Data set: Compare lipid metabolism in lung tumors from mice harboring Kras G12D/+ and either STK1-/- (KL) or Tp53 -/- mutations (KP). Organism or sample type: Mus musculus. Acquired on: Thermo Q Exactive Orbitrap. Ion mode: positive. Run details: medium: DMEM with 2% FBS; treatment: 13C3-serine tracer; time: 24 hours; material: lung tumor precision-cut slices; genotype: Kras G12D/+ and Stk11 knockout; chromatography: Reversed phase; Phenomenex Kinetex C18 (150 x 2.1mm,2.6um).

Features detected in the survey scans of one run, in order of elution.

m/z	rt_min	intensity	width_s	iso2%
569.218	10.73	6.2e5	5	-
779.522	10.74	6.0e6	5	10
755.521	10.74	5.1e6	4	-
1718.058	10.74	5.0e6	5	61
773.532	10.74	3.8e6	4	14
921.773	10.74	3.4e6	39	-
797.532	10.74	3.1e6	4	17
761.511	10.74	2.9e6	5	-
857.515	10.74	2.1e6	5	-
1735.086	10.74	1.4e6	5	57
734.496	10.74	1.2e6	10	-
840.572	10.74	8.9e5	2	-
843.537	10.74	8.2e5	5	-
588.506	10.74	6.4e5	6	-
937.779	10.74	6.1e5	14	-
737.511	10.74	4.9e6	4	-
775.567	10.74	3.5e6	17	-
881.514	10.74	3.3e6	5	-
790.559	10.74	2.4e6	5	-
853.538	10.74	2.2e6	6	-
815.563	10.74	1.7e6	5	-
782.569	10.74	1.0e6	7	-
1711.084	10.74	9.3e5	4	57
818.532	10.74	8.9e5	4	-
603.292	10.74	7.7e5	4	-
758.569	10.74	6.3e5	7	-
880.571	10.74	6.3e5	5	-
770.613	10.74	5.8e5	11	-
1694.058	10.75	3.2e6	5	74
634.480	10.75	2.8e6	5	-
888.575	10.75	2.7e6	9	-
871.548	10.75	1.3e6	4	-
773.616	10.75	9.9e5	6	-
688.490	10.76	1.8e6	4	-
767.594	10.76	1.2e6	6	-
794.532	10.76	1.1e6	4	-
1670.057	10.76	9.7e5	5	-
699.543	10.76	7.8e5	12	-
893.675	10.76	6.4e5	3	-
739.513	10.76	6.3e5	3	-
770.532	10.77	2.9e6	6	-
1184.770	10.77	1.3e6	5	-
804.539	10.77	1.3e6	5	-
936.775	10.77	8.1e5	14	-
512.467	10.78	5.3e6	6	-
801.583	10.78	1.3e6	8	-
989.695	10.78	8.1e5	7	-
778.507	10.78	7.0e5	4	-
647.422	10.79	3.9e6	6	8
808.512	10.79	3.9e6	14	-
537.487	10.79	3.7e6	5	9
817.498	10.79	2.6e6	4	-
1590.026	10.79	2.5e6	4	77
1654.042	10.79	2.5e6	4	-
910.552	10.79	1.3e6	7	-
579.508	10.79	1.2e6	6	-
892.569	10.79	1.2e6	5	-
1678.041	10.79	1.1e6	4	-
682.459	10.79	8.9e5	4	-
850.595	10.79	7.6e5	13	-
1672.068	10.79	6.7e5	5	-
1630.042	10.80	2.7e6	5	-
1582.041	10.80	1.7e6	4	90
1564.008	10.80	1.2e6	5	-
1243.751	10.80	1.1e6	4	-
828.563	10.80	1.1e6	6	-
1468.011	10.80	1.0e6	7	-
1647.070	10.80	7.1e5	5	-
826.558	10.80	7.1e5	7	-
850.558	10.80	5.9e5	4	-
926.574	10.81	4.5e6	6	-
1606.041	10.81	4.2e6	4	78
1566.025	10.81	4.0e6	5	62
811.521	10.81	3.8e6	11	-
1559.053	10.81	3.5e6	5	53
665.432	10.81	1.5e6	4	-
829.538	10.81	1.1e6	8	-
1623.068	10.81	1.0e6	4	54
844.569	10.81	8.1e5	5	-
802.596	10.81	7.9e5	13	-
778.558	10.81	7.0e5	5	-
909.548	10.81	2.4e6	6	-
687.543	10.81	1.6e6	6	-
868.569	10.81	1.4e6	6	-
753.506	10.81	9.6e5	7	-
785.472	10.81	9.1e5	7	-
845.590	10.81	8.2e5	6	-
651.525	10.81	6.0e5	6	-
770.502	10.82	3.0e6	8	-
1516.008	10.82	2.2e6	7	-
1449.016	10.82	1.8e6	6	-
806.565	10.82	1.8e6	7	-
730.509	10.82	1.2e6	5	-
1538.063	10.82	7.5e5	6	-
965.694	10.82	7.2e5	6	-
779.562	10.82	6.4e5	5	-
829.567	10.82	6.3e5	5	-
828.538	10.82	6.2e5	16	-
660.511	10.82	5.9e5	5	-
1535.053	10.83	4.4e6	5	-
809.543	10.83	1.7e6	5	-
816.555	10.83	7.1e5	5	-
1473.016	10.84	1.2e6	8	-
711.495	10.84	9.7e5	6	-
1511.053	10.85	6.3e6	5	-
1632.057	10.85	6.0e6	6	41
793.498	10.85	2.5e6	8	-
800.580	10.85	2.0e6	14	-
1450.019	10.85	1.6e6	6	-
687.495	10.85	8.8e5	5	-
801.550	10.85	8.3e5	4	-
1770.087	10.85	7.7e5	7	-
578.512	10.86	6.8e6	7	-
769.498	10.86	6.4e6	9	-
798.564	10.86	5.0e6	7	-
1536.056	10.86	4.0e6	5	-
1609.059	10.86	2.4e6	6	-
1656.056	10.86	2.1e6	9	48
729.505	10.86	1.9e6	4	-
905.583	10.86	1.6e6	6	-
1649.084	10.86	1.5e6	5	48
1514.063	10.86	1.4e6	5	-
1680.054	10.86	9.4e5	8	-
792.517	10.86	6.3e5	7	-
782.545	10.87	3.4e6	5	-
1517.010	10.87	2.9e6	6	-
806.532	10.87	2.4e6	5	-
1540.007	10.87	1.5e6	6	-
1354.974	10.87	1.4e6	4	44
1527.048	10.87	1.0e6	4	-
1674.086	10.87	6.1e5	8	-
1551.047	10.87	6.0e5	4	-
538.483	10.88	2.1e6	7	-
802.557	10.88	7.9e5	4	-
784.585	10.88	7.5e5	12	-
785.543	10.88	1.8e6	5	-
510.487	10.88	1.5e6	6	-
761.543	10.88	8.3e5	6	-
744.517	10.88	6.8e5	6	-
794.723	10.89	2.8e6	44	-
888.557	10.89	1.5e6	6	-
994.785	10.89	1.4e6	9	-
826.595	10.89	1.3e6	6	-
827.663	10.89	7.4e5	8	-
760.512	10.90	2.8e6	15	-
862.624	10.90	2.1e6	6	-
907.530	10.90	1.4e6	7	-
844.614	10.90	1.0e6	5	-
768.517	10.90	9.3e5	7	-
884.806	10.90	9.2e5	12	-
848.579	10.90	8.4e5	8	-
1529.050	10.90	7.3e5	4	-
773.552	10.90	7.2e5	8	-
1244.784	10.91	2.7e6	5	35
944.769	10.91	2.1e6	38	-
782.532	10.91	2.0e6	4	-
1209.746	10.91	1.8e6	6	29
910.579	10.91	1.6e6	6	-
972.789	10.91	8.9e5	12	-
784.512	10.92	5.9e6	14	-
800.522	10.92	3.0e6	5	-
566.418	10.92	2.9e6	5	-
809.515	10.92	2.2e6	14	-
849.693	10.92	1.2e6	7	-
996.792	10.92	6.0e5	20	-
821.533	10.93	2.7e6	5	-
1024.677	10.93	2.1e6	5	21
758.533	10.93	1.5e6	5	-
899.709	10.93	1.3e6	7	-
863.628	10.93	1.1e6	5	-
533.355	10.93	5.9e5	5	-
838.559	10.94	7.1e6	5	-
649.518	10.94	6.9e6	6	-
879.578	10.94	6.4e6	11	8
796.548	10.94	5.2e6	6	-
870.754	10.94	3.4e6	52	-
1249.738	10.94	1.9e6	6	34
1569.044	10.94	9.3e5	5	-
860.609	10.94	7.9e5	5	-
842.590	10.94	7.6e5	10	-
825.693	10.94	7.2e5	6	-
664.602	10.94	6.7e5	9	-
973.725	10.94	6.2e5	6	-
862.552	10.94	5.2e6	12	23
757.574	10.94	3.2e6	5	10
753.544	10.94	3.0e6	7	13
971.782	10.94	2.9e6	27	-
752.542	10.94	2.7e6	5	-
824.580	10.94	1.9e6	6	-
735.516	10.94	1.9e6	6	-
1545.045	10.94	1.7e6	5	73
1682.072	10.94	6.6e5	5	-
697.525	10.94	5.9e5	3	-
1659.075	10.95	8.3e5	6	-
1500.033	10.95	7.1e5	5	-
776.542	10.95	6.1e5	4	-
776.522	10.96	4.8e6	5	16
731.521	10.96	3.0e6	5	14
819.514	10.96	2.9e6	5	-
1570.057	10.96	2.4e6	4	42
